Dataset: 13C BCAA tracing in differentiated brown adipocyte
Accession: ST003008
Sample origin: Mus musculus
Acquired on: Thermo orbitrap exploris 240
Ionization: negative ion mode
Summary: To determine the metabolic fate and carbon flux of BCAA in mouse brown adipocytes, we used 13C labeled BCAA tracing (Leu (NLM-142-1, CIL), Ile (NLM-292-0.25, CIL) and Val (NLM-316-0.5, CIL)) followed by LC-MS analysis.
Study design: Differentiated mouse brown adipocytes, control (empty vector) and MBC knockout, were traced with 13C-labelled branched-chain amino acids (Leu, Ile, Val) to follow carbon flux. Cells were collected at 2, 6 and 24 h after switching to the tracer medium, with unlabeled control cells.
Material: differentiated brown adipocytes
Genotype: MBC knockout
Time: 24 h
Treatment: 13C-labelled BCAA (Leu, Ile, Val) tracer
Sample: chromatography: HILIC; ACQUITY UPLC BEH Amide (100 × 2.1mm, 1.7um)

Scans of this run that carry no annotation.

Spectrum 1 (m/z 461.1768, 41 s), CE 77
m/z: 59.014,61.988,62.964,94.936,146.966,205.160,371.144,401.157
rel. int.: 100,27,4,6,5,3,19,10

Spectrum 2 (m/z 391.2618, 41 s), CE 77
m/z: 52.029,59.014,60.074,61.988,85.076,114.002,119.947,125.837,146.966,194.940,227.108,227.201,228.112,303.831
rel. int.: 3,60,3,100,3,3,7,4,32,4,68,4,3,3

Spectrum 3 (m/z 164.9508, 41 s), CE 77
m/z: 59.967,74.991,75.962,91.022,93.001,149.010
rel. int.: 8,33,8,5,8,100

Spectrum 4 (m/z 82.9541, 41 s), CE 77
m/z: 50.964,66.959,82.954
rel. int.: 1,10,100

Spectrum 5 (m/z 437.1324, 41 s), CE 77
m/z: 61.988
rel. int.: 100

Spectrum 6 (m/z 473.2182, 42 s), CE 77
m/z: 59.014
rel. int.: 100

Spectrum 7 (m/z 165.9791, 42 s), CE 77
m/z: 59.967,60.967,74.991,75.962,75.990,76.962,91.022,93.001,94.001,149.010,150.009,151.005,165.979
rel. int.: 5,5,26,9,17,4,3,9,6,16,100,3,7

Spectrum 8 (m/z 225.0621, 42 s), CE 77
m/z: 59.014,59.967,61.988,74.991,75.962,76.970,93.001,96.960,116.947,150.989,151.924,152.968,153.940,208.976
rel. int.: 40,6,8,19,14,10,6,3,4,3,4,18,4,100

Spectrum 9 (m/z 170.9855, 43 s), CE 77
m/z: 126.996,170.986
rel. int.: 100,74

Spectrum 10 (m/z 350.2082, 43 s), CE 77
m/z: 61.988,78.959,223.111,224.114,255.233
rel. int.: 3,100,7,7,30

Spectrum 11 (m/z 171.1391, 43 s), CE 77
m/z: 79.957,171.139
rel. int.: 2,100

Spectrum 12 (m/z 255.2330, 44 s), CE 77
m/z: 255.199,255.233
rel. int.: 1,100

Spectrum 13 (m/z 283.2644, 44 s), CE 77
m/z: 283.264
rel. int.: 100

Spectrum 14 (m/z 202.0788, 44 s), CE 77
m/z: 54.057,54.899,59.014,62.020,63.083,75.917,123.980,158.978,160.957,189.034
rel. int.: 30,28,100,34,34,27,28,75,33,35

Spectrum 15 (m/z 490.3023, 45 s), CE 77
m/z: 61.988
rel. int.: 100

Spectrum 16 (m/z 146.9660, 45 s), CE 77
m/z: 45.993,61.988
rel. int.: 3,100

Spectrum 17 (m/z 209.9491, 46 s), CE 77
m/z: 61.988,209.949
rel. int.: 100,29

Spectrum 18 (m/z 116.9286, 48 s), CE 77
m/z: 59.014,99.926,116.929
rel. int.: 2,28,100

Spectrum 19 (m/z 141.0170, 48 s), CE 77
m/z: 59.014
rel. int.: 100

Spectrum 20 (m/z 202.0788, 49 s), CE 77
m/z: 59.014,121.030,158.977
rel. int.: 4,8,100

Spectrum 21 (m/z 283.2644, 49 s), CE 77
m/z: 283.223,283.264,283.306
rel. int.: 1,100,1

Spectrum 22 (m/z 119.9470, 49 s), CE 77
m/z: 45.993,61.988,79.957,119.947
rel. int.: 4,47,100,3

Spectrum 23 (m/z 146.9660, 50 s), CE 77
m/z: 45.993,61.988
rel. int.: 3,100

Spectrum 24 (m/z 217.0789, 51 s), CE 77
m/z: 59.014,135.076,174.993
rel. int.: 23,100,5

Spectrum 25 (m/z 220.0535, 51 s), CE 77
m/z: 61.988,101.981,135.076
rel. int.: 100,6,16

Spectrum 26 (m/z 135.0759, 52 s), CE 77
m/z: 72.918,84.031,89.043,90.083,92.025,106.078,109.942,135.076
rel. int.: 1,1,3,1,1,3,1,100

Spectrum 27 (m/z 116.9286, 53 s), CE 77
m/z: 59.014,99.926,116.929
rel. int.: 2,30,100

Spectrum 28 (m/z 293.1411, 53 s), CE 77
m/z: 129.056,135.076,175.068,221.155,236.105,274.881
rel. int.: 5,100,5,5,4,5

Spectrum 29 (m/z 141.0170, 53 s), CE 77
m/z: 59.014
rel. int.: 100

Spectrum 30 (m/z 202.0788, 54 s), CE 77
m/z: 59.014,121.030,129.056,135.076,158.977
rel. int.: 5,5,3,3,100

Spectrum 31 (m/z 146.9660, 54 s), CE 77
m/z: 45.993,61.988
rel. int.: 3,100

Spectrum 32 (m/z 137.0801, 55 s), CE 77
m/z: 61.988,66.010,76.970,78.959,79.957,82.961,89.043,93.035,94.981,109.942,110.939,110.946,111.938,137.080
rel. int.: 6,4,12,5,12,3,2,13,19,4,3,5,56,100

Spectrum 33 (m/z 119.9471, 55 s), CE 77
m/z: 45.993,61.988,79.957
rel. int.: 5,56,100

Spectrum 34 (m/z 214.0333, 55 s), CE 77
m/z: 61.988,101.981,129.056
rel. int.: 100,8,18

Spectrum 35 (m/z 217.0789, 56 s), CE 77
m/z: 59.014,135.076
rel. int.: 7,100

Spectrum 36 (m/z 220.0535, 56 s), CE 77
m/z: 61.988,101.981,135.076
rel. int.: 100,7,19

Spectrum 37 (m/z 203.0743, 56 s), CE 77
m/z: 58.994,59.014,77.073,101.013,158.978,178.946
rel. int.: 7,10,7,8,100,9

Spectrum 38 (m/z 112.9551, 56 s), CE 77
m/z: 41.003,68.996,79.957,84.993,95.952,112.955
rel. int.: 77,100,12,23,82,17

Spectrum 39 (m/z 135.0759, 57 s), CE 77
m/z: 89.043,106.078,107.856,135.076
rel. int.: 3,4,1,100

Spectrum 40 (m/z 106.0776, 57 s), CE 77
m/z: 40.942,59.997,98.060,106.078
rel. int.: 1,14,1,100

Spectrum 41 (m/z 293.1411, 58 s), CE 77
m/z: 135.076,175.068
rel. int.: 100,6

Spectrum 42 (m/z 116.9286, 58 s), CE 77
m/z: 59.014,99.926,116.929
rel. int.: 1,31,100

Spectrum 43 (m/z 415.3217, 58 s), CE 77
m/z: 59.014,61.988,92.928,135.076,147.837,158.977,178.137,248.126,306.079,331.229,415.322
rel. int.: 2,4,1,2,1,1,1,1,1,1,100

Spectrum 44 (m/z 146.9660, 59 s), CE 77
m/z: 61.988
rel. int.: 100

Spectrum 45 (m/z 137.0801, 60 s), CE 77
m/z: 41.999,61.988,64.970,66.010,76.970,78.959,79.957,93.035,94.981,106.078,109.942,110.946,111.938,137.080
rel. int.: 3,5,1,3,5,2,22,3,11,2,1,3,28,100

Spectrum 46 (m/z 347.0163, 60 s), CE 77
m/z: 61.988,74.962,92.928,135.076,144.962,188.952,193.035
rel. int.: 4,5,3,100,43,32,49

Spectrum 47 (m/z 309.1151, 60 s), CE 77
m/z: 61.988,129.056,135.076
rel. int.: 5,5,100

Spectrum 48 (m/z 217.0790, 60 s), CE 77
m/z: 59.014,135.076
rel. int.: 12,100

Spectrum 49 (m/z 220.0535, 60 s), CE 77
m/z: 61.988,101.981,135.076
rel. int.: 100,8,19

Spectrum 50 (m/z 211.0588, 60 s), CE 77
m/z: 59.014,61.988,129.056,129.092,135.076,211.062
rel. int.: 3,55,100,4,13,5

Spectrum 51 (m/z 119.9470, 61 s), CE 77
m/z: 45.993,61.988,79.957,89.965,119.947
rel. int.: 6,88,100,3,6

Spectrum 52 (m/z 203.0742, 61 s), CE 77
m/z: 46.061,50.737,71.556,110.773,158.978,199.234
rel. int.: 39,33,35,32,100,36

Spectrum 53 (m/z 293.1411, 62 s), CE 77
m/z: 59.014,61.988,122.976,135.076,175.068,221.155
rel. int.: 8,10,6,100,6,4

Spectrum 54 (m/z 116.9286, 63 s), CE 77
m/z: 99.926,116.929
rel. int.: 29,100

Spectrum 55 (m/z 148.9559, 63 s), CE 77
m/z: 61.988,63.993,74.991,79.958,88.930,95.050,118.908,121.030
rel. int.: 100,97,13,38,10,24,29,32

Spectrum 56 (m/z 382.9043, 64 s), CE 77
m/z: 60.050,61.988,79.957,94.925,144.962,146.959,171.812,177.803,259.873,271.287,290.059
rel. int.: 16,100,23,17,25,47,16,17,17,17,19

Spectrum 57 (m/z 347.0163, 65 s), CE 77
m/z: 61.988,74.962,92.928,135.076,144.962,188.952,193.035,228.944
rel. int.: 7,5,4,100,40,36,56,4

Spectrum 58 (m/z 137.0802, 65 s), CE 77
m/z: 61.988,66.010,76.970,77.966,78.959,79.958,93.035,94.981,99.926,109.942,110.891,110.946,111.938,137.080
rel. int.: 15,8,12,9,10,16,15,20,5,8,5,8,97,100

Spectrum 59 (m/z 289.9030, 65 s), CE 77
m/z: 61.988,119.947,135.921,144.962,146.966,188.952
rel. int.: 100,4,9,12,8,7

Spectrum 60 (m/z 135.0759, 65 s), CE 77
m/z: 80.066,89.043,106.078,135.076
rel. int.: 1,2,2,100
